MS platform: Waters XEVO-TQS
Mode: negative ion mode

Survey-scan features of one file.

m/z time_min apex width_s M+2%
134.582 9.31 5.0e7 18 -
135.031 9.31 4.8e7 20 -
135.223 9.31 3.5e7 112 -
132.405 9.31 3.5e7 10 -
133.237 9.31 3.0e7 20 -
135.287 9.31 2.5e7 98 -
253.885 9.31 1.6e7 16 -
258.047 9.31 1.6e7 14 -
253.628 9.31 1.5e7 20 -
257.983 9.31 1.5e7 20 -
253.500 9.31 1.5e7 18 -
253.949 9.31 1.5e7 18 -
232.497 9.35 5.8e7 10 -
232.817 9.35 5.7e7 14 -
232.881 9.35 5.6e7 12 -
232.753 9.35 5.4e7 12 -
232.625 9.35 5.4e7 14 -
234.738 9.35 5.4e7 10 -
232.689 9.35 5.3e7 12 -
232.561 9.35 5.2e7 12 -
234.674 9.35 5.2e7 12 -
233.009 9.35 5.2e7 10 -
232.945 9.35 5.1e7 12 -
232.433 9.35 5.0e7 12 -
234.802 9.35 4.8e7 10 -
234.610 9.35 4.8e7 12 -
234.866 9.35 4.8e7 10 -
233.073 9.35 4.7e7 12 -
233.137 9.35 4.6e7 10 -
234.482 9.35 4.4e7 10 -
234.930 9.35 4.4e7 10 -
234.546 9.35 4.4e7 10 -
234.418 9.35 4.4e7 10 -
232.369 9.35 4.0e7 14 -
234.994 9.35 3.9e7 12 -
234.354 9.35 3.9e7 10 -
232.305 9.35 3.8e7 10 -
235.058 9.35 3.7e7 10 -
230.832 9.35 3.4e7 10 -
235.122 9.35 3.4e7 10 -
233.201 9.35 3.3e7 10 -
234.290 9.35 3.0e7 10 -
230.704 9.35 3.0e7 12 -
230.896 9.35 2.9e7 12 -
230.960 9.35 2.9e7 12 -
230.640 9.35 2.9e7 12 -
230.448 9.35 2.9e7 10 -
230.384 9.35 2.9e7 10 -
232.241 9.35 2.8e7 10 -
230.512 9.35 2.8e7 18 -
230.576 9.35 2.7e7 14 -
230.768 9.35 2.6e7 16 -
231.088 9.35 2.5e7 10 -
235.186 9.35 2.4e7 12 -
233.265 9.35 2.2e7 10 -
236.787 9.35 2.1e7 10 -
231.152 9.35 2.1e7 10 -
236.595 9.35 1.9e7 10 -
236.851 9.35 1.9e7 10 -
234.226 9.35 1.8e7 8 -
230.320 9.35 1.8e7 12 -
236.979 9.35 1.8e7 10 -
257.663 9.35 1.8e7 18 -
236.915 9.35 1.7e7 10 -
257.535 9.35 1.7e7 16 -
231.216 9.35 1.6e7 12 -
235.250 9.35 1.6e7 12 -
236.531 9.35 1.5e7 10 -
236.723 9.35 1.5e7 16 -
236.659 9.35 1.4e7 12 -
175.055 9.38 2.9e7 8 -
231.024 9.38 2.5e7 16 -
174.735 9.38 2.5e7 8 -
174.991 9.38 2.4e7 8 -
175.184 9.38 2.2e7 8 -
174.607 9.38 2.1e7 8 -
174.671 9.38 1.9e7 8 -
190.873 9.38 1.7e7 8 -
190.809 9.38 1.5e7 12 -
191.193 9.38 1.4e7 10 -
